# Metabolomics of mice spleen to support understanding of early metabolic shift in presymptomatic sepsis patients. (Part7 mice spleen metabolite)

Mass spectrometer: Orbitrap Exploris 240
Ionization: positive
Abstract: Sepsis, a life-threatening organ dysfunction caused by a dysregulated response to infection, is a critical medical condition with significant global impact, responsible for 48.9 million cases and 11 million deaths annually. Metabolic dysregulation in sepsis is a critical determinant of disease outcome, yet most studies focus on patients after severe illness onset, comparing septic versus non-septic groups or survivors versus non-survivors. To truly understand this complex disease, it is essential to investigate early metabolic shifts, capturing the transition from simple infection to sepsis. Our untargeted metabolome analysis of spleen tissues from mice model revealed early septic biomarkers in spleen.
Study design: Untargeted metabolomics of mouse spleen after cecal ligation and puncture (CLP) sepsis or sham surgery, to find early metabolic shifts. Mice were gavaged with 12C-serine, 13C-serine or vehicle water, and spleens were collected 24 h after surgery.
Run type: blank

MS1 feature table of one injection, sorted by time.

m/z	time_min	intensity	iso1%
347.316	10.46	1.8e5	-
653.407	10.46	9.7e4	-
229.143	10.46	7.5e4	-
88.022	10.46	6.1e4	-
614.484	10.46	5.4e4	-
371.101	10.47	2.3e5	-
487.210	10.47	2.2e5	-
587.868	10.47	1.0e5	-
469.329	10.47	7.8e4	-
185.154	10.47	7.7e4	-
313.178	10.47	6.9e4	-
601.375	10.47	6.4e4	-
505.390	10.48	1.7e5	-
776.573	10.48	1.3e5	-
600.698	10.48	8.2e4	-
255.158	10.48	7.5e4	-
213.160	10.48	6.9e4	-
132.102	10.48	6.8e4	-
479.371	10.48	6.8e4	-
144.102	10.48	6.4e4	-
311.294	10.50	8.2e4	-
268.227	10.50	7.7e4	-
73.969	10.50	7.2e4	-
190.988	10.50	7.0e4	-
287.269	10.50	5.9e4	-
158.118	10.50	5.8e4	-
732.547	10.51	2.0e5	48
719.703	10.51	1.2e5	-
518.812	10.51	7.3e4	-
244.227	10.51	6.6e4	-
296.899	10.52	8.0e4	-
350.327	10.52	6.6e4	-
237.185	10.52	6.4e4	-
153.127	10.52	6.1e4	-
314.268	10.53	1.7e5	-
505.891	10.53	1.0e5	-
615.455	10.53	6.8e4	-
168.102	10.53	6.2e4	-
150.112	10.53	5.7e4	-
154.123	10.53	5.6e4	-
70.073	10.54	8.6e4	-
402.358	10.54	6.7e4	-
225.185	10.54	5.9e4	-
282.204	10.54	5.8e4	-
230.890	10.54	5.8e4	-
593.442	10.55	8.1e4	-
139.075	10.55	6.8e4	-
645.498	10.56	1.5e5	-
183.138	10.56	8.9e4	-
653.406	10.56	5.7e4	-
220.934	10.56	5.6e4	-
326.147	10.56	5.4e4	-
89.964	10.56	5.4e4	-
249.206	10.57	7.7e4	-
87.085	10.57	7.7e4	-
265.252	10.57	7.2e4	-
163.075	10.57	7.1e4	-
804.490	10.57	6.5e4	-
197.117	10.57	6.2e4	-
343.295	10.58	5.8e4	-
515.263	10.59	3.5e5	26
493.281	10.59	3.0e5	-
531.237	10.59	1.6e5	-
391.342	10.59	1.2e5	-
528.767	10.59	7.1e4	-
570.458	10.59	5.5e4	-
250.086	10.60	2.9e5	-
87.084	10.60	2.3e5	-
362.211	10.60	2.2e5	-
557.445	10.60	1.7e5	-
384.193	10.60	1.4e5	-
223.206	10.60	9.3e4	-
579.362	10.60	7.4e4	-
572.452	10.60	6.7e4	-
477.802	10.60	6.7e4	-
397.272	10.60	6.5e4	-
313.178	10.60	6.3e4	-
135.080	10.62	1.2e5	-
481.817	10.62	8.9e4	-
119.086	10.62	7.4e4	-
253.142	10.62	7.2e4	-
463.343	10.62	7.1e4	-
448.350	10.62	6.0e4	-
507.793	10.63	9.2e4	-
434.852	10.63	7.4e4	-
207.159	10.63	6.1e4	-
173.117	10.64	2.6e5	-
564.359	10.64	9.5e4	-
543.842	10.64	9.0e4	-
300.290	10.64	6.9e4	-
129.048	10.64	6.4e4	-
285.279	10.64	6.2e4	-
624.236	10.64	6.2e4	-
188.128	10.65	2.5e5	-
303.253	10.65	2.0e5	-
469.393	10.65	1.6e5	-
142.123	10.65	9.0e4	-
199.133	10.65	8.4e4	-
285.206	10.65	7.6e4	-
472.781	10.65	7.6e4	-
422.311	10.65	7.2e4	-
154.123	10.65	6.7e4	-
213.160	10.65	6.6e4	-
469.296	10.65	6.5e4	-
503.799	10.65	5.4e4	-
352.246	10.66	1.3e5	-
189.112	10.66	1.2e5	-
187.133	10.66	1.0e5	-
771.475	10.66	9.9e4	75
309.241	10.66	8.0e4	-
125.032	10.66	7.0e4	-
471.796	10.66	6.1e4	-
135.102	10.66	5.8e4	-
749.463	10.67	1.3e5	93
532.710	10.67	8.1e4	-
331.889	10.67	7.1e4	-
237.221	10.68	7.3e4	-
363.311	10.68	6.4e4	-
318.264	10.68	6.4e4	-
677.512	10.69	7.2e4	-
132.102	10.69	6.2e4	-
230.183	10.69	5.7e4	-
727.450	10.70	2.2e5	78
457.350	10.70	1.5e5	-
103.050	10.70	8.4e4	-
150.112	10.70	7.0e4	-
215.126	10.70	5.5e4	-
84.044	10.71	8.4e4	-
187.096	10.71	6.7e4	-
705.437	10.73	3.1e5	98
401.337	10.73	1.9e5	-
261.221	10.73	1.8e5	-
559.289	10.73	1.6e5	-
111.080	10.73	8.2e4	-
688.521	10.74	2.9e5	49
483.377	10.74	9.9e4	-
257.247	10.74	8.5e4	-
225.185	10.74	8.3e4	-
495.224	10.74	7.7e4	-
328.011	10.74	6.9e4	-
172.170	10.74	6.1e4	-
491.309	10.75	8.9e4	-
518.812	10.75	7.7e4	-
415.211	10.75	7.0e4	-
683.424	10.76	3.8e5	90
644.494	10.76	3.7e5	-
760.463	10.77	7.9e4	-
144.102	10.77	6.5e4	-
315.134	10.78	8.7e4	-
446.801	10.78	8.1e4	-
103.075	10.78	6.6e4	-
133.960	10.78	6.6e4	-
291.195	10.78	6.0e4	-
343.296	10.79	6.5e4	-
492.364	10.79	5.9e4	-
503.887	10.80	1.2e5	-
243.195	10.80	8.5e4	-
677.512	10.80	8.1e4	-
213.160	10.80	7.2e4	-
529.382	10.81	9.5e4	-
402.358	10.82	9.0e4	-
127.075	10.82	6.9e4	-
154.123	10.82	6.3e4	-
557.348	10.82	6.3e4	-
361.222	10.82	6.2e4	-
319.284	10.84	1.0e5	-
507.369	10.84	8.3e4	-
521.773	10.84	7.3e4	-
467.301	10.84	7.3e4	-
197.117	10.84	7.1e4	-
576.378	10.85	3.6e5	-
368.425	10.85	3.3e5	32
336.326	10.85	3.2e5	-
72.044	10.85	1.0e5	-
267.231	10.85	7.8e4	-
323.916	10.85	7.7e4	-
253.143	10.86	8.2e4	-
619.527	10.86	7.3e4	-
93.070	10.86	6.1e4	-
187.133	10.87	7.1e4	-
535.335	10.87	6.7e4	-
424.363	10.88	3.8e5	-
682.487	10.88	1.6e5	-
485.356	10.88	1.5e5	-
358.308	10.88	1.0e5	-
337.330	10.88	8.2e4	-
336.311	10.88	8.0e4	-
75.811	10.88	7.5e4	-
253.180	10.88	7.3e4	-
481.890	10.88	7.0e4	-
528.768	10.88	7.0e4	-
549.507	10.88	6.0e4	-
463.343	10.89	2.0e5	-
285.298	10.89	7.2e4	-
230.183	10.89	6.4e4	-
256.300	10.89	5.8e4	-
363.311	10.90	6.3e4	-
89.964	10.90	5.4e4	-
155.047	10.90	5.3e4	-
441.330	10.91	2.4e5	-
